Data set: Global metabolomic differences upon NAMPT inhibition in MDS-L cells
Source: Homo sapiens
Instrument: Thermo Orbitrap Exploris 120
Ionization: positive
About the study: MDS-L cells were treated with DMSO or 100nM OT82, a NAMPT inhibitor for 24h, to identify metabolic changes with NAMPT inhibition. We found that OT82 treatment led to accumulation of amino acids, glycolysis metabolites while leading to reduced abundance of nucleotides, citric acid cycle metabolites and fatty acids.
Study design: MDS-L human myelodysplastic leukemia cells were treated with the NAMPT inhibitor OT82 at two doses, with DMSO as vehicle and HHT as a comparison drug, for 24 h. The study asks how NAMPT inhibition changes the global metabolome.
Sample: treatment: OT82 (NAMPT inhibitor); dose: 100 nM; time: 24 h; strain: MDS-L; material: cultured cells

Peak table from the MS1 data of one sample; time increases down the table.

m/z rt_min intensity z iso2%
102.553 1.17 4.0e4 - -
98.060 1.17 3.0e4 - -
176.952 1.18 4.2e4 - -
308.858 1.18 3.6e4 - -
148.958 1.18 3.2e4 - -
150.014 1.18 7.0e4 - -
104.542 1.18 6.7e4 - -
112.520 1.18 5.4e4 - -
155.991 1.18 3.6e4 - -
130.905 1.19 9.9e4 - -
87.505 1.19 3.4e4 - -
83.039 1.19 4.9e4 - -
151.075 1.19 3.2e4 - -
85.065 1.20 3.2e4 - -
87.505 1.20 3.1e4 - -
73.532 1.20 1.6e5 - -
115.964 1.21 2.0e5 - -
69.994 1.21 3.8e4 - -
141.983 1.21 3.0e4 - -
114.073 1.22 1.0e5 - -
121.065 1.22 3.7e5 - -
307.083 1.22 3.6e4 - -
100.014 1.23 1.9e5 - -
120.089 1.23 5.9e4 - -
91.028 1.23 1.0e5 - -
176.013 1.23 7.8e4 - -
131.082 1.23 3.5e4 - -
160.971 1.23 3.5e4 - -
85.029 1.23 3.4e4 - -
131.162 1.23 3.0e4 - -
68.993 1.24 3.4e5 - -
271.227 1.24 5.0e4 - -
275.960 1.24 4.0e4 - -
519.139 1.24 3.3e4 - -
87.506 1.24 3.0e4 - -
79.520 1.24 3.0e4 - -
113.060 1.25 4.9e4 - -
101.020 1.25 3.2e4 - -
101.096 1.25 1.5e5 - -
112.520 1.25 5.8e4 - -
289.966 1.25 3.3e4 - -
113.030 1.25 4.8e4 - -
125.536 1.26 3.2e4 - -
156.966 1.26 3.0e5 - -
92.522 1.26 5.6e4 - -
346.834 1.26 3.1e4 - -
239.952 1.26 3.0e4 - -
119.029 1.27 6.3e4 - -
91.009 1.27 6.0e4 - -
98.016 1.27 5.2e4 - -
74.531 1.27 3.4e4 - -
101.012 1.28 8.7e4 - -
142.967 1.29 4.0e4 - -
112.021 1.29 3.1e4 - -
99.011 1.29 1.7e5 - -
135.907 1.29 4.6e4 - -
456.168 1.29 3.4e4 - -
173.081 1.30 3.4e4 - -
120.027 1.30 3.1e4 - -
155.994 1.30 6.8e4 - -
102.536 1.30 4.9e4 - -
280.900 1.30 4.6e4 - -
177.980 1.30 3.2e4 - -
299.384 1.30 3.1e4 - -
110.520 1.30 9.7e4 - -
508.828 1.30 5.8e4 - -
271.894 1.30 5.1e4 - -
153.959 1.30 5.1e4 - -
172.996 1.30 4.8e4 - -
184.485 1.30 4.8e4 - -
250.383 1.30 3.9e4 - -
73.065 1.30 3.9e4 - -
85.065 1.30 3.4e4 - -
155.974 1.31 6.5e4 - -
189.959 1.31 5.3e4 - -
256.904 1.31 3.6e4 - -
150.457 1.31 3.1e4 - -
214.004 1.31 3.0e4 - -
467.801 1.31 1.6e5 - -
79.997 1.31 3.8e4 - -
483.817 1.31 3.6e4 - -
232.417 1.31 3.6e4 - -
297.082 1.32 1.3e5 - -
154.967 1.32 1.1e5 - -
135.081 1.32 4.7e4 - -
257.408 1.32 4.6e4 - -
224.988 1.32 4.5e4 - -
115.050 1.32 3.4e4 - -
141.091 1.32 3.3e4 - -
157.086 1.32 3.0e4 - -
197.993 1.32 4.4e4 - -
87.506 1.32 4.3e4 - -
141.995 1.32 3.9e4 - -
302.886 1.32 3.4e4 - -
139.963 1.33 1.6e5 - -
83.536 1.33 9.3e4 - -
71.029 1.33 7.3e4 - -
174.944 1.33 6.5e4 - -
163.965 1.33 4.2e4 - -
200.991 1.33 4.1e4 - -
271.402 1.33 3.8e4 - -
256.938 1.33 3.5e4 - -
176.927 1.33 3.3e4 - -
284.834 1.33 3.3e4 - -
176.952 1.33 3.3e4 - -
513.807 1.33 3.1e4 - -
115.964 1.33 2.6e5 - -
101.012 1.33 1.3e5 - -
113.528 1.33 1.0e5 - -
345.894 1.33 4.8e4 - -
200.996 1.33 4.0e4 - -
113.029 1.33 3.9e4 - -
238.431 1.34 1.1e5 - -
90.005 1.34 9.8e4 - -
120.024 1.34 7.0e4 - -
157.974 1.34 6.6e4 - -
98.016 1.34 5.5e4 - -
162.967 1.34 5.1e4 - -
129.979 1.34 4.6e4 - -
168.472 1.34 3.9e4 - -
242.949 1.34 3.6e4 - -
480.833 1.34 3.6e4 - -
468.802 1.34 3.5e4 - -
296.860 1.34 3.4e4 - -
111.530 1.34 3.4e4 - -
129.066 1.34 3.4e4 - -
223.988 1.34 4.0e5 - -
195.993 1.34 1.7e5 - -
172.006 1.34 6.6e4 - -
140.962 1.34 6.4e4 - -
272.894 1.34 4.6e4 - -
185.989 1.34 3.1e4 - -
175.942 1.34 4.5e5 - -
125.986 1.34 2.5e5 - -
273.891 1.34 1.9e5 2 -
259.402 1.34 1.4e5 - -
169.998 1.34 9.2e4 - -
151.035 1.34 8.4e4 - -
203.931 1.34 8.1e4 - -
246.370 1.34 7.5e4 - -
205.928 1.34 6.3e4 - -
185.965 1.34 6.1e4 - -
290.379 1.34 5.9e4 - -
221.941 1.34 5.7e4 - -
125.964 1.34 4.9e4 - -
130.086 1.34 4.7e4 - -
184.947 1.34 4.6e4 - -
181.996 1.34 4.4e4 - -
200.991 1.34 4.2e4 - -
170.488 1.34 4.2e4 - -
229.425 1.34 4.0e4 - -
231.970 1.34 3.7e4 - -
150.457 1.34 3.3e4 - -
305.900 1.34 3.3e4 - -
239.952 1.34 3.3e4 - -
289.905 1.34 3.3e4 - -
135.970 1.34 3.0e4 - -
231.916 1.35 2.9e5 - -
186.981 1.35 2.1e5 - -
223.064 1.35 1.1e5 - -
112.520 1.35 7.8e4 - -
177.477 1.35 7.6e4 - -
230.918 1.35 7.6e4 - -
88.004 1.35 6.6e4 - -
128.971 1.35 6.4e4 - -
175.977 1.35 5.9e4 - -
114.526 1.35 5.0e4 - -
228.943 1.35 4.9e4 - -
69.070 1.35 4.7e4 - -
145.930 1.35 4.3e4 - -
483.796 1.35 4.3e4 - -
457.817 1.35 4.0e4 - -
195.123 1.35 3.1e4 - -
466.818 1.35 3.0e4 - -
100.014 1.35 2.5e5 - -
485.812 1.35 2.0e5 1 -
117.055 1.35 8.6e4 - -
270.887 1.35 8.0e4 - -
102.509 1.35 5.8e4 - -
133.905 1.35 4.9e4 - -
258.404 1.35 4.8e4 - -
465.806 1.35 4.6e4 - -
154.475 1.35 4.5e4 - -
146.982 1.35 4.3e4 - -
144.938 1.35 4.0e4 - -
331.916 1.35 3.8e4 - -
501.807 1.35 3.6e4 - -
282.897 1.35 3.0e4 - -
160.960 1.35 3.0e4 - -
111.969 1.36 1.7e5 - -
167.999 1.36 1.0e5 - -
114.964 1.36 7.4e4 - -
82.022 1.36 5.4e4 - -
145.954 1.36 4.4e4 - -
186.076 1.36 3.9e4 - -
251.888 1.36 3.5e4 - -
299.384 1.36 3.0e4 - -
78.999 1.36 9.1e4 - -
259.154 1.36 4.5e4 - -
239.935 1.36 3.2e4 - -
155.003 1.36 3.0e4 - -
183.988 1.37 1.5e5 - -
119.029 1.37 6.7e4 - -
104.071 1.37 4.1e4 - -
92.504 1.37 3.9e4 - -
146.165 1.37 3.1e4 - -
142.962 1.37 9.7e4 - -
77.001 1.37 5.8e4 - -
83.086 1.37 5.5e4 - -
327.860 1.37 4.7e4 - -
138.055 1.37 3.3e4 - -
90.007 1.38 1.8e5 - -
180.990 1.38 1.5e5 - -
83.038 1.38 8.5e4 - -
200.000 1.38 7.9e4 - -
105.016 1.38 4.7e4 - -
159.065 1.38 3.0e4 - -
114.017 1.38 4.1e4 - -
369.352 1.38 3.7e4 - -
156.066 1.38 3.7e4 - -
89.011 1.38 3.1e4 - -
155.107 1.39 3.0e4 - -
88.023 1.39 9.6e4 - -
115.039 1.39 9.4e4 - -
123.040 1.39 4.6e4 - -
128.019 1.39 4.1e4 - -
213.076 1.39 6.0e4 - -
98.016 1.39 5.4e4 - -
100.040 1.39 5.2e4 - -
70.013 1.40 3.8e5 - -
319.955 1.40 4.2e4 - -
146.053 1.40 4.2e4 - -
138.480 1.40 3.5e4 - -
252.944 1.40 7.0e4 - -
201.972 1.40 5.0e4 - -
132.004 1.40 5.0e4 - -
299.062 1.40 4.8e4 - -
117.982 1.40 4.0e4 - -
523.767 1.40 3.3e4 - -
118.086 1.41 3.1e5 - -
287.889 1.41 9.5e4 - -
101.012 1.41 9.5e4 - -
122.068 1.41 4.6e4 - -
99.034 1.41 4.4e4 - -
260.894 1.41 3.4e4 - -
250.397 1.41 3.2e4 - -
158.003 1.41 3.8e5 - -
120.027 1.41 3.8e4 - -
183.986 1.42 6.1e4 - -
188.000 1.42 5.7e4 - -
99.531 1.43 2.8e5 - -
167.090 1.43 1.3e5 - -
162.998 1.43 7.5e4 - -
150.458 1.43 3.7e4 - -
255.876 1.43 3.4e4 - -
201.976 1.43 3.2e4 - -
305.900 1.43 3.0e4 - -
110.542 1.43 1.1e5 - -
107.518 1.43 6.2e4 - -
296.860 1.43 3.3e4 - -
113.029 1.43 3.2e4 - -
298.082 1.43 3.0e4 - -
112.528 1.43 4.1e5 - -
99.013 1.43 3.9e5 - -
120.081 1.43 1.8e5 - -
167.013 1.43 1.0e5 - -
143.959 1.43 1.0e5 - -
177.958 1.43 3.2e4 - -
160.006 1.43 3.2e4 - -
130.008 1.44 7.6e4 - -
112.967 1.44 7.0e4 - -
142.959 1.44 6.2e4 - -
112.520 1.44 5.6e4 - -
117.982 1.44 3.5e4 - -
456.168 1.44 3.3e4 - -
78.500 1.44 3.2e4 - -
139.982 1.44 5.5e4 - -
87.081 1.45 2.9e5 - -
131.904 1.45 1.2e5 - -
445.120 1.45 6.1e4 - -
299.258 1.45 3.6e4 - -
318.887 1.45 3.4e4 - -
68.993 1.45 2.9e5 - -
253.216 1.45 3.3e4 - -
128.042 1.45 3.2e4 - -
344.215 1.46 8.7e4 - -
98.016 1.46 5.8e4 - -
255.232 1.46 5.2e4 - -
97.969 1.46 3.9e4 - -
128.904 1.46 1.1e5 - -
181.988 1.46 5.2e4 - -
169.086 1.46 5.0e4 - -
78.501 1.46 3.2e4 - -
167.055 1.47 3.7e4 - -
127.075 1.47 3.7e4 - -
185.989 1.47 3.2e4 - -
148.019 1.48 5.7e4 - -
136.076 1.48 3.1e4 - -
168.066 1.48 3.6e4 - -
86.506 1.48 3.9e4 - -
113.029 1.48 3.8e4 - -
99.056 1.48 3.7e4 - -
87.506 1.48 3.3e4 - -
89.002 1.48 3.1e4 - -
68.993 1.49 2.9e5 - -
143.997 1.49 8.7e4 - -
143.070 1.49 3.6e4 - -
91.028 1.49 1.2e5 - -
98.016 1.49 5.3e4 - -
308.858 1.49 3.0e4 - -
101.012 1.50 7.3e4 - -
173.960 1.50 3.0e4 - -
275.889 1.51 4.2e5 - -
266.884 1.51 2.8e5 - -
255.376 1.51 2.7e5 - -
258.886 1.51 5.0e4 - -
280.868 1.51 4.7e4 - -
250.397 1.51 4.3e4 - -
138.480 1.51 3.1e4 - -
484.828 1.51 3.1e4 - -
200.972 1.51 4.8e5 - -
329.160 1.51 4.2e5 - -
292.376 1.51 3.9e5 - -
204.967 1.51 2.4e5 - -
276.897 1.51 1.8e5 - -
317.900 1.51 1.3e5 - -
355.855 1.51 9.3e4 - -
174.977 1.51 9.1e4 - -
293.855 1.51 8.7e4 - -
301.888 1.51 7.5e4 - -
292.877 1.51 5.6e4 - -
146.980 1.51 4.6e4 - -
163.060 1.51 4.2e4 - -
181.951 1.51 3.7e4 - -
147.971 1.51 3.7e4 - -
155.003 1.51 3.5e4 - -
153.091 1.51 3.0e4 - -
190.003 1.51 2.9e4 - -
156.966 1.52 4.8e5 - -
236.939 1.52 3.0e5 - -
137.988 1.52 1.9e5 - -
159.962 1.52 1.6e5 - -
227.983 1.52 1.0e5 - -
117.935 1.52 9.7e4 - -
299.889 1.52 8.4e4 - -
270.910 1.52 8.3e4 - -
226.954 1.52 7.8e4 - -
178.991 1.52 6.9e4 - -
169.977 1.52 6.7e4 - -
282.910 1.52 6.4e4 - -
241.884 1.52 5.2e4 - -
235.960 1.52 3.5e4 - -
280.900 1.52 3.4e4 - -
457.817 1.52 3.3e4 - -
468.802 1.52 3.2e4 - -
88.503 1.52 3.1e4 - -
173.081 1.52 3.1e4 - -
100.033 1.52 3.0e4 - -
304.892 1.52 1.4e5 - -
155.994 1.52 5.1e4 - -
306.892 1.52 3.6e4 - -
170.982 1.52 3.2e4 - -
319.955 1.52 3.2e4 - -
448.291 1.52 6.7e4 - -
120.526 1.52 6.1e4 - -
187.957 1.52 5.2e4 - -
177.975 1.52 4.8e4 - -
296.860 1.52 3.6e4 - -
128.107 1.52 3.4e4 - -
188.979 1.52 3.3e4 - -
428.037 1.52 3.1e4 - -
146.961 1.52 3.1e4 - -
245.373 1.52 2.9e4 - -
238.431 1.53 1.0e5 - -
254.378 1.53 9.0e4 - -
259.894 1.53 6.9e4 - -
150.458 1.53 6.6e4 - -
160.966 1.53 4.9e4 - -
96.045 1.53 3.6e4 - -
98.060 1.53 3.4e4 - -
126.055 1.53 1.4e5 - -
96.961 1.53 1.1e5 - -
128.951 1.53 8.5e4 - -
283.370 1.53 7.3e4 - -
135.945 1.53 6.7e4 - -
189.008 1.53 4.9e4 - -
113.030 1.53 4.0e4 - -
112.976 1.53 4.0e4 - -
546.783 1.53 3.7e4 - -
483.797 1.53 3.4e4 - -
483.817 1.53 3.3e4 - -
200.991 1.54 5.0e4 - -
168.472 1.54 3.9e4 - -
149.988 1.54 3.7e4 - -
224.992 1.54 3.4e4 - -
176.952 1.54 3.3e4 - -
241.378 1.54 3.1e4 - -
101.012 1.54 9.0e4 - -
74.060 1.54 3.8e4 - -
228.943 1.54 3.1e4 - -
